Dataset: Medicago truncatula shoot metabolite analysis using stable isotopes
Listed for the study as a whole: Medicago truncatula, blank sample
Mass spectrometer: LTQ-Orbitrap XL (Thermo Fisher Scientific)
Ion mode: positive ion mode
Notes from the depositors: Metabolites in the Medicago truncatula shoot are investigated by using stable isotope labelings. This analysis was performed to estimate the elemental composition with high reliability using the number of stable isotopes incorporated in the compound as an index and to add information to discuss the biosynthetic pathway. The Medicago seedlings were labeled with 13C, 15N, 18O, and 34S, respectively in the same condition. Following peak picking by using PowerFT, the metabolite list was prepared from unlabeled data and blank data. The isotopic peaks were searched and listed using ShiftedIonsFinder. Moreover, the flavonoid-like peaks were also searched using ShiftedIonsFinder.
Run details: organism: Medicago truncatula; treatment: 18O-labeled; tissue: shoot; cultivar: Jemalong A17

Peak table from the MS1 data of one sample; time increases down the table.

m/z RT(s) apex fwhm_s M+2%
178.059 318 1.6e5 15 -
378.901 318 1.2e5 9 -
131.125 318 1.2e5 14 -
131.124 318 1.1e5 8 -
131.134 318 1.1e5 11 -
338.005 318 1.0e5 9 -
546.824 319 2.6e5 15 -
462.862 319 2.0e5 9 -
310.913 319 1.9e5 12 -
698.773 319 1.5e5 9 -
614.811 319 1.2e5 9 -
321.034 319 1.2e5 9 -
270.017 319 9.8e4 20 -
766.760 319 9.4e4 8 -
850.722 319 9.3e4 8 -
174.938 321 5.9e5 20 -
646.759 321 5.7e5 15 -
478.836 321 5.4e5 17 22
562.798 321 5.0e5 17 -
201.089 321 4.0e5 29 -
394.875 321 3.8e5 17 -
798.708 321 3.2e5 15 35
630.785 321 3.0e5 14 -
714.747 321 2.5e5 15 -
216.015 321 2.5e5 21 -
882.670 321 2.4e5 15 -
782.734 321 2.0e5 8 -
866.696 321 1.9e5 14 -
367.964 321 1.6e5 18 -
950.657 321 1.5e5 14 -
564.796 321 1.3e5 17 -
1034.619 321 1.3e5 14 -
451.925 321 1.3e5 20 -
934.683 321 1.1e5 8 -
284.002 321 9.5e4 18 -
716.744 321 9.3e4 14 -
212.842 324 4.8e5 6 -
280.830 324 3.7e5 6 -
196.869 324 3.7e5 5 -
364.791 324 3.5e5 6 -
432.779 324 3.4e5 6 -
348.817 324 3.2e5 6 -
516.741 324 2.9e5 6 -
448.753 324 2.6e5 6 -
296.804 324 2.6e5 6 -
600.702 324 2.2e5 6 -
684.664 324 2.1e5 6 -
584.728 324 2.0e5 8 -
380.765 324 2.0e5 7 -
668.690 324 2.0e5 6 -
500.767 324 1.9e5 6 -
264.856 324 1.7e5 6 -
416.805 324 1.6e5 6 -
752.651 324 1.6e5 6 -
616.676 324 1.5e5 7 -
700.638 324 1.4e5 6 -
836.612 324 1.4e5 6 -
820.638 324 1.2e5 6 -
568.754 324 1.1e5 6 -
434.778 324 1.0e5 6 -
532.715 326 2.0e5 6 -
768.625 326 1.2e5 6 -
904.600 326 1.0e5 6 -
464.727 326 1.0e5 7 -
450.751 326 9.9e4 9 -
366.790 326 9.8e4 7 -
534.712 326 9.3e4 6 -
648.757 327 1.8e5 17 -
730.721 329 4.9e5 16 -
898.644 329 4.1e5 15 64
344.859 329 3.7e5 18 -
496.808 329 2.7e5 16 -
1066.566 329 2.2e5 10 -
412.847 329 2.0e5 18 -
732.719 329 2.0e5 16 -
721.687 329 1.9e5 9 -
797.662 329 1.6e5 9 -
968.629 329 1.3e5 14 -
884.668 329 1.3e5 15 -
1052.591 329 1.1e5 15 -
704.714 329 1.1e5 7 -
788.676 329 1.0e5 13 -
409.272 329 9.8e4 25 -
914.618 330 5.1e5 12 67
814.682 330 4.8e5 16 54
429.241 330 3.4e5 25 -
982.605 330 3.2e5 10 64
966.631 330 2.1e5 16 -
805.648 330 1.8e5 9 -
839.642 330 1.8e5 9 -
1050.593 330 1.7e5 13 -
796.663 330 1.6e5 9 -
823.668 330 1.6e5 10 -
957.598 330 1.6e5 7 -
108.949 330 1.6e5 20 -
712.701 330 1.5e5 9 38
755.681 330 1.4e5 9 -
873.636 330 1.4e5 9 -
1068.565 330 1.3e5 10 -
880.624 330 1.3e5 9 -
353.979 330 1.3e5 20 -
1134.554 330 1.2e5 9 -
682.703 330 1.2e5 10 -
881.623 330 1.2e5 9 -
789.675 330 1.1e5 10 -
907.630 330 1.1e5 9 -
918.613 330 1.1e5 9 -
872.637 330 1.1e5 12 -
670.720 330 1.0e5 9 -
278.870 330 1.0e5 15 -
598.742 330 1.0e5 10 -
687.836 330 9.8e4 16 -
924.603 330 9.4e4 6 -
949.611 330 9.3e4 7 -
750.691 330 9.3e4 9 -
1168.501 330 9.3e4 12 -
998.579 331 3.9e5 10 71
1082.541 331 2.5e5 7 76
813.636 331 1.5e5 9 -
838.643 331 1.5e5 9 -
804.650 331 1.4e5 9 -
855.616 331 1.3e5 9 -
728.675 331 1.3e5 12 -
754.682 331 1.3e5 7 -
437.941 331 1.2e5 12 -
603.874 331 1.2e5 15 -
850.626 331 1.2e5 10 -
973.572 331 1.1e5 6 -
152.956 331 1.1e5 16 -
514.780 331 1.0e5 16 -
362.831 331 9.3e4 12 -
862.604 333 6.2e5 7 80
930.592 333 6.0e5 10 66
946.566 333 4.3e5 7 82
1014.553 333 3.9e5 9 87
1098.515 333 2.2e5 7 -
771.655 333 2.2e5 9 -
535.887 333 2.0e5 16 -
1032.525 333 2.0e5 7 -
619.848 333 1.9e5 16 -
530.754 333 1.7e5 12 -
729.674 333 1.7e5 7 -
285.991 333 1.7e5 10 -
698.677 333 1.6e5 9 -
720.688 333 1.6e5 10 -
770.656 333 1.6e5 7 -
446.793 333 1.4e5 10 -
889.610 333 1.4e5 7 -
737.661 333 1.4e5 6 -
787.771 333 1.3e5 10 -
686.694 333 1.3e5 10 -
890.610 333 1.3e5 7 -
856.615 333 1.3e5 6 -
614.715 333 1.3e5 10 -
703.810 333 1.3e5 10 -
866.600 333 1.3e5 9 -
854.617 333 1.3e5 6 -
369.953 333 1.2e5 9 -
653.699 333 1.2e5 4 -
687.693 333 1.1e5 7 -
766.664 333 1.1e5 10 -
736.662 333 1.1e5 7 -
209.105 333 1.1e5 18 -
771.797 333 9.7e4 10 -
126.921 333 9.7e4 15 -
628.692 334 5.0e5 6 -
399.912 334 4.2e5 6 -
794.616 334 3.9e5 6 -
294.844 334 3.5e5 10 -
383.938 334 3.2e5 10 -
635.822 334 3.1e5 9 -
483.873 334 3.0e5 6 -
878.578 334 3.0e5 6 -
712.653 334 2.9e5 7 -
551.861 334 2.7e5 9 -
546.728 334 2.7e5 7 -
567.835 334 2.7e5 6 -
467.899 334 2.5e5 9 -
1030.527 334 2.3e5 7 -
462.767 334 1.9e5 6 -
821.623 334 1.8e5 6 -
637.820 334 1.8e5 6 -
168.930 334 1.6e5 12 -
962.540 334 1.6e5 6 -
210.882 334 1.5e5 7 -
803.745 334 1.4e5 7 -
233.987 334 1.4e5 7 -
782.638 334 1.3e5 9 -
719.784 334 1.3e5 9 -
1114.489 334 1.2e5 7 -
142.009 334 1.1e5 12 -
378.805 334 9.7e4 10 -
214.850 336 5.3e5 4 -
196.878 336 4.7e5 4 -
253.010 336 3.6e5 6 -
158.922 336 2.5e5 4 -
176.894 336 1.9e5 6 -
317.948 336 1.5e5 6 -
402.980 337 5.4e5 6 -
157.080 337 1.7e5 12 -
157.108 339 5.7e5 6 -
871.343 339 5.0e5 6 -
130.098 339 4.7e5 6 -
188.176 339 4.5e5 6 -
195.064 339 2.7e5 6 -
681.257 339 2.4e5 10 -
116.071 340 4.7e5 6 -
158.092 340 4.3e5 6 -
287.096 343 3.0e5 8 -
663.214 343 1.8e5 9 -
110.071 343 1.1e5 10 -
106.050 345 6.0e5 8 -
614.226 345 3.9e5 6 -
680.253 345 2.5e5 4 -
188.626 345 1.8e5 19 -
1040.397 345 1.7e5 8 -
551.204 345 1.3e5 6 -
1057.937 346 6.4e5 6 -
133.076 346 6.2e5 8 -
749.311 346 5.8e5 8 -
1013.418 346 5.2e5 8 -
133.047 346 5.2e5 8 -
1101.788 346 4.2e5 6 -
1145.805 346 4.1e5 8 -
1102.456 346 3.8e5 6 -
1123.463 346 3.2e5 6 -
870.340 346 3.1e5 8 -
1002.060 346 2.9e5 6 -
137.069 346 2.3e5 9 -
1190.158 346 2.3e5 6 -
188.614 346 1.9e5 18 -
1090.764 346 1.9e5 6 -
188.641 346 1.5e5 19 -
1090.095 346 1.3e5 6 -
188.603 346 1.2e5 18 -
188.598 346 1.1e5 12 -
188.653 346 1.0e5 12 -
782.972 346 9.7e4 8 -
458.068 346 9.5e4 10 -
266.111 348 5.3e5 9 -
870.005 348 4.3e5 8 -
908.344 348 4.3e5 9 -
399.144 348 4.3e5 5 -
914.023 348 4.2e5 8 -
958.041 348 3.9e5 8 -
974.371 348 3.8e5 8 -
1189.490 348 2.8e5 6 -
200.264 348 2.8e5 21 -
188.629 348 2.0e5 18 -
1046.076 348 2.0e5 6 -
188.621 348 2.0e5 19 -
188.633 348 1.8e5 18 -
188.637 348 1.8e5 18 -
927.052 348 1.7e5 8 -
188.611 348 1.6e5 19 -
463.194 348 1.5e5 8 -
188.646 348 1.5e5 18 -
801.050 348 1.4e5 18 -
199.362 348 1.3e5 12 -
188.607 348 1.3e5 18 -
473.131 348 1.2e5 16 -
188.649 348 1.2e5 16 -
132.705 348 1.1e5 8 -
188.658 348 9.6e4 12 -
776.290 349 6.2e5 9 -
842.317 349 5.6e5 9 -
578.712 349 5.4e5 6 -
150.076 349 5.1e5 9 -
825.988 349 4.6e5 8 -
1040.899 349 3.8e5 5 -
133.081 349 3.5e5 9 -
133.040 349 3.2e5 9 -
781.970 349 3.1e5 8 -
200.261 349 2.4e5 6 -
974.873 349 2.2e5 8 -
188.617 349 1.7e5 19 -
577.376 349 1.1e5 13 -
681.309 349 1.1e5 9 -
720.973 349 9.7e4 8 -
200.257 349 9.2e4 9 -
891.306 351 5.8e5 6 -
693.225 351 4.9e5 6 -
435.115 351 3.0e5 15 -
627.700 351 2.7e5 6 -
676.187 351 2.6e5 6 -
512.183 351 2.3e5 10 -
561.172 351 1.6e5 9 -
279.082 351 1.5e5 6 -
577.321 351 1.1e5 4 -
577.472 351 1.1e5 22 -
583.177 351 1.1e5 9 -
577.271 351 1.1e5 11 -
593.122 352 5.8e5 7 -
363.091 352 5.7e5 9 -
725.176 352 4.9e5 7 -
857.229 352 4.2e5 6 -
122.071 352 2.9e5 4 -
634.207 352 1.8e5 5 -
691.099 352 1.8e5 5 -
700.233 352 1.5e5 5 -
393.091 352 1.4e5 5 -
989.283 352 1.4e5 7 -
823.153 352 1.1e5 5 -
285.119 352 1.0e5 8 -
577.222 352 9.8e4 6 -
174.076 352 9.7e4 4 -
147.069 352 9.3e4 4 -
379.111 354 4.1e5 13 -
461.068 354 3.5e5 7 -
148.073 354 2.4e5 7 -
131.053 354 2.2e5 7 -
401.038 354 1.8e5 12 -
641.214 354 1.6e5 5 -
509.161 354 1.6e5 7 -
607.138 354 1.4e5 7 -
871.246 354 1.4e5 4 -
411.184 354 1.4e5 5 -
147.082 354 1.1e5 8 -
739.191 354 1.1e5 5 -
533.093 354 1.0e5 11 -
132.054 354 1.0e5 7 -
185.032 355 6.3e5 8 -
293.146 355 4.9e5 7 -
317.086 355 1.7e5 7 -
475.084 355 1.7e5 5 -
377.107 355 1.2e5 8 -
169.058 355 1.1e5 7 -
316.127 356 2.9e5 7 -
295.114 356 2.5e5 14 -
403.156 356 1.8e5 10 -
231.134 356 1.3e5 10 -
414.104 356 1.3e5 7 -
330.143 356 1.0e5 5 -
265.126 356 1.0e5 11 -
321.188 356 1.0e5 8 -
247.058 356 9.7e4 11 -
148.060 358 5.4e5 4 -
115.050 358 5.2e5 23 -
265.117 358 5.0e5 7 -
113.000 358 3.4e5 8 -
291.130 358 3.2e5 10 -
222.029 358 2.8e5 8 -
299.117 358 2.6e5 8 -
248.088 358 1.7e5 11 -
208.973 358 1.5e5 8 -
235.093 358 1.3e5 12 -
306.950 358 1.2e5 8 -
192.999 358 1.1e5 8 -
358.185 358 1.0e5 5 -
144.048 359 4.9e5 11 -
331.150 359 3.5e5 8 -
133.561 359 3.1e5 10 -
265.100 359 1.3e5 10 -
132.066 359 9.9e4 10 -
261.145 360 2.0e5 8 -
265.122 360 1.9e5 4 -
637.230 360 1.4e5 8 -
245.103 360 1.4e5 7 -
489.157 360 1.3e5 12 -
177.087 362 5.2e5 8 -
273.119 362 3.4e5 7 -
313.124 362 3.3e5 6 -
252.108 362 2.7e5 8 -
343.135 362 2.2e5 6 -
200.044 362 1.9e5 6 -
252.144 362 1.5e5 7 -
238.049 362 1.2e5 14 -
651.210 362 1.0e5 10 -
265.103 363 6.2e5 7 -
219.027 363 4.4e5 7 -
265.092 363 3.1e5 7 -
116.071 363 3.0e5 7 -
249.037 363 2.8e5 7 -
235.022 363 2.4e5 6 -
290.076 363 2.3e5 6 -
263.087 363 2.2e5 8 -
203.053 363 2.0e5 8 -
325.113 363 2.0e5 15 -
191.066 363 1.5e5 9 -
279.048 363 1.5e5 8 -
198.097 363 1.4e5 7 -
219.048 363 1.3e5 6 -
205.082 363 1.3e5 7 -
233.063 363 1.3e5 7 -
193.071 363 1.3e5 8 -
261.037 363 1.3e5 8 -
247.093 363 1.3e5 6 -
328.124 363 1.1e5 4 -
246.181 363 9.3e4 7 -
163.060 365 3.1e5 13 -
490.177 365 3.0e5 6 -
381.080 365 2.9e5 7 -
186.016 365 2.2e5 6 -
266.135 365 1.7e5 6 -
365.106 365 9.3e4 6 -
300.059 366 1.5e5 8 -
270.202 368 5.6e5 5 -
183.086 368 1.0e5 9 -
159.076 369 3.5e5 8 -
289.103 369 2.8e5 6 -
